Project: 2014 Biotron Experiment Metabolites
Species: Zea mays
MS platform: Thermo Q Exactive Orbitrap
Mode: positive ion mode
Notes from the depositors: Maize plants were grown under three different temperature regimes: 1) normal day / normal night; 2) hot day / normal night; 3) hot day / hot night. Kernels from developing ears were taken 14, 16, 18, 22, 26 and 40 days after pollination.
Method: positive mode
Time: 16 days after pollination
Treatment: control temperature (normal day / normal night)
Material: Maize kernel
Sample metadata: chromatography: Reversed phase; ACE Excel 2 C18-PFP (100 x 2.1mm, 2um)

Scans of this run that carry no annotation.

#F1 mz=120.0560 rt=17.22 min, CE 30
52.019,7 68.050,5 79.030,100 80.033,4 93.045,30 120.056,63

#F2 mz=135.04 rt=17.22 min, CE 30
84.033,9 93.045,90 94.053,100 95.056,4

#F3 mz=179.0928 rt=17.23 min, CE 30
68.050,3 95.061,24 120.056,3 137.082,100 138.086,4 161.082,4
179.093,11

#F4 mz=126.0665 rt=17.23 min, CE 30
69.034,3 81.034,4 83.061,11 84.056,100 97.076,5 109.029,5
126.067,15

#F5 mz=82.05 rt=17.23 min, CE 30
54.035,100 55.038,10 82.049,4

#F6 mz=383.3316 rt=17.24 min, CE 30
52.080,5 54.904,5 81.071,31 272.124,5 383.333,100

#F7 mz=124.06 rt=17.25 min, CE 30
82.053,100 83.057,9

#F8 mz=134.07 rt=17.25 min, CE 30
83.025,3 84.032,11 93.045,100 94.053,98 95.061,3 134.071,61

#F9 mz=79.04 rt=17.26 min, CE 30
52.019,100 53.003,13 53.027,41 53.998,7 54.035,6 55.019,7

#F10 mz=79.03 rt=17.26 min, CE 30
52.019,65 53.003,7 53.027,28 53.998,4 54.035,4 79.030,100

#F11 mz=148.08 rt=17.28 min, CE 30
67.030,100

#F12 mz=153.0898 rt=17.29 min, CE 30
57.058,3 60.045,5 82.053,4 83.050,4 83.061,5 84.069,3
94.053,9 110.072,100 111.080,57 124.087,4 126.043,7 134.071,4
135.079,5 153.090,5

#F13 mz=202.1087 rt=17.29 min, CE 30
120.056,5 161.083,100 162.086,6 179.093,61 180.096,3 202.109,7

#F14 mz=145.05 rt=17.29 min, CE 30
69.034,28 71.050,25 83.014,69 83.050,16 85.029,100 94.005,10
97.028,11 99.045,85 101.024,14 101.917,10 105.045,18 121.899,12
127.040,25 145.051,49

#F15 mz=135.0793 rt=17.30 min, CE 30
68.038,4 84.032,7 93.045,83 94.053,100 95.056,4 135.079,50

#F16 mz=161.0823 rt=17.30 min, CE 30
54.035,13 68.050,39 79.030,20 92.050,10 93.045,65 95.061,22
96.045,21 107.061,7 111.056,9 119.061,18 120.056,97 121.064,26
134.071,19 161.082,100

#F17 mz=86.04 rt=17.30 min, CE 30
55.019,30 57.058,24 58.066,20 69.034,58 70.049,63 86.038,15
86.044,100

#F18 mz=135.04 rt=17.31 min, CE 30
68.038,3 84.033,8 93.045,94 94.053,100 95.055,3 95.062,4

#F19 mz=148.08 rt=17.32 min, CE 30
67.030,100

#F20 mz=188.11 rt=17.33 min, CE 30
65.027,56 88.022,35 106.053,83 147.068,15 147.079,100 164.081,11

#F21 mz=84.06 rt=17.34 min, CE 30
56.050,9 69.046,100 84.056,12

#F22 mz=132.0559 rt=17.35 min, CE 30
64.019,3 65.027,3 80.050,7 91.030,100 92.033,3 92.038,11
105.046,11 132.056,17

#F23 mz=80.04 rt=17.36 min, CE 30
52.019,9 53.027,5 53.998,3 54.035,100 80.038,18

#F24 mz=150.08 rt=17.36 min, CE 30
67.030,100 68.033,7

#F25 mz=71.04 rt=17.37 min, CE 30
51.022,1 55.019,23 71.037,100

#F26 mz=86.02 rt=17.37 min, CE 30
70.049,100

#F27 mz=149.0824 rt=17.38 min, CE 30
67.030,100

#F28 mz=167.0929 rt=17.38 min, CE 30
125.082,100 126.086,5 167.093,6

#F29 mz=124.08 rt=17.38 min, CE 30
82.053,100 83.057,10

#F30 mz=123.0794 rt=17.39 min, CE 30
82.053,100 83.057,4
